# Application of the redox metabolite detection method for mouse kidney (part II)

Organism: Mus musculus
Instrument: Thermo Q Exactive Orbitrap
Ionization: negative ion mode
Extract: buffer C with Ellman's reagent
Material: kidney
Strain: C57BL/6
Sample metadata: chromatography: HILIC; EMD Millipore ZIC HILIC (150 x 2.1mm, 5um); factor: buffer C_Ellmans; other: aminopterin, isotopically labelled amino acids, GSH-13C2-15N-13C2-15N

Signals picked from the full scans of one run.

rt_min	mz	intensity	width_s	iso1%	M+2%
9.41	562.037	9.8e4	9	-	-
9.41	368.038	9.8e4	7	-	-
9.41	234.991	9.5e4	4	-	-
9.41	289.140	9.3e4	4	-	-
9.41	506.096	8.2e4	4	-	-
9.41	380.073	8.0e4	6	-	-
9.41	230.067	7.9e4	8	-	-
9.43	683.135	8.8e4	16	59	-
9.43	76.970	5.3e5	163	-	-
9.43	187.109	4.2e5	13	-	-
9.43	257.981	3.9e5	4	-	-
9.43	231.099	3.8e5	13	-	-
9.43	75.009	2.6e5	16	-	-
9.43	316.991	2.6e5	3	-	-
9.43	460.900	2.1e5	16	-	-
9.43	123.902	1.9e5	9	-	-
9.43	157.087	1.5e5	158	-	-
9.43	295.885	1.5e5	16	-	-
9.43	232.946	1.4e5	15	-	-
9.43	254.034	1.4e5	10	-	-
9.43	188.104	1.4e5	7	-	-
9.43	305.052	1.3e5	9	31	-
9.43	256.236	1.2e5	11	-	-
9.43	325.097	1.2e5	13	-	-
9.43	297.883	1.1e5	12	-	-
9.43	185.969	1.1e5	10	-	-
9.43	228.997	9.3e4	7	-	-
9.43	286.060	8.3e4	3	-	-
9.43	372.031	7.0e4	4	-	-
9.46	154.062	1.7e5	21	-	-
9.46	118.041	1.1e5	9	-	-
9.46	321.014	1.1e5	8	-	-
9.46	265.083	1.1e5	9	-	-
9.46	529.086	1.1e5	7	-	-
9.46	130.999	8.7e4	10	-	-
9.46	370.060	8.4e4	4	-	-
9.46	341.062	7.4e4	4	-	-
9.48	135.971	4.2e5	104	-	-
9.48	341.109	2.5e5	12	19	-
9.48	105.936	1.6e5	88	-	-
9.48	223.109	1.5e5	9	-	-
9.48	478.069	1.3e5	13	-	-
9.48	94.993	9.5e4	9	-	-
9.48	280.207	7.8e4	4	-	-
9.51	122.968	1.1e5	12	-	-
9.51	389.034	9.9e4	10	-	-
9.51	267.098	9.7e4	9	-	-
9.51	306.083	8.8e4	10	-	-
9.51	370.137	7.4e4	13	-	-
9.53	110.985	8.0e5	4	-	-
9.53	272.089	6.3e5	38	-	-
9.53	175.018	5.8e5	10	-	-
9.53	458.903	3.9e5	17	-	-
9.53	353.053	3.4e5	15	-	-
9.53	278.002	2.2e5	7	-	-
9.53	166.054	2.2e5	13	-	-
9.53	352.013	1.8e5	11	17	-
9.53	186.953	1.6e5	15	-	-
9.53	366.042	1.3e5	9	-	-
9.53	74.994	1.3e5	13	-	-
9.53	144.111	1.1e5	15	-	-
9.53	299.136	9.6e4	13	-	-
9.53	358.128	9.3e4	7	-	-
9.53	341.073	8.7e4	18	-	-
9.56	217.083	6.6e5	13	-	-
9.56	278.998	5.7e5	34	-	-
9.56	193.024	1.7e5	21	-	-
9.56	208.020	1.6e5	7	-	-
9.56	334.076	1.5e5	27	-	-
9.56	116.960	1.3e5	21	-	-
9.56	200.056	1.2e5	9	-	-
9.56	199.000	9.5e4	13	-	-
9.56	135.045	8.7e4	10	-	-
9.57	344.060	4.9e5	9	-	-
9.58	316.991	2.4e5	3	-	-
9.58	166.029	2.1e5	18	-	-
9.58	382.101	2.0e5	11	24	-
9.58	321.047	1.8e5	24	5	-
9.58	257.981	1.3e5	9	-	-
9.58	376.041	1.3e5	9	-	-
9.58	364.995	1.0e5	4	-	-
9.58	374.054	1.0e5	7	-	-
9.58	308.999	9.8e4	7	-	-
9.58	311.062	9.2e4	6	-	-
9.58	287.923	8.0e4	4	-	-
9.60	273.092	9.0e4	16	-	-
9.60	115.076	6.3e5	245	-	-
9.60	225.099	5.5e5	12	-	-
9.60	261.109	4.3e5	15	-	-
9.60	366.068	3.9e5	22	-	-
9.60	337.063	3.9e5	10	-	-
9.60	93.035	2.5e5	210	-	-
9.60	356.976	2.3e5	9	-	-
9.60	293.043	2.3e5	9	-	-
9.60	497.163	2.3e5	10	-	-
9.60	186.026	1.6e5	18	-	-
9.60	277.056	1.3e5	12	-	-
9.60	103.004	1.2e5	22	-	-
9.60	382.063	1.1e5	18	-	-
9.60	287.017	1.1e5	10	-	-
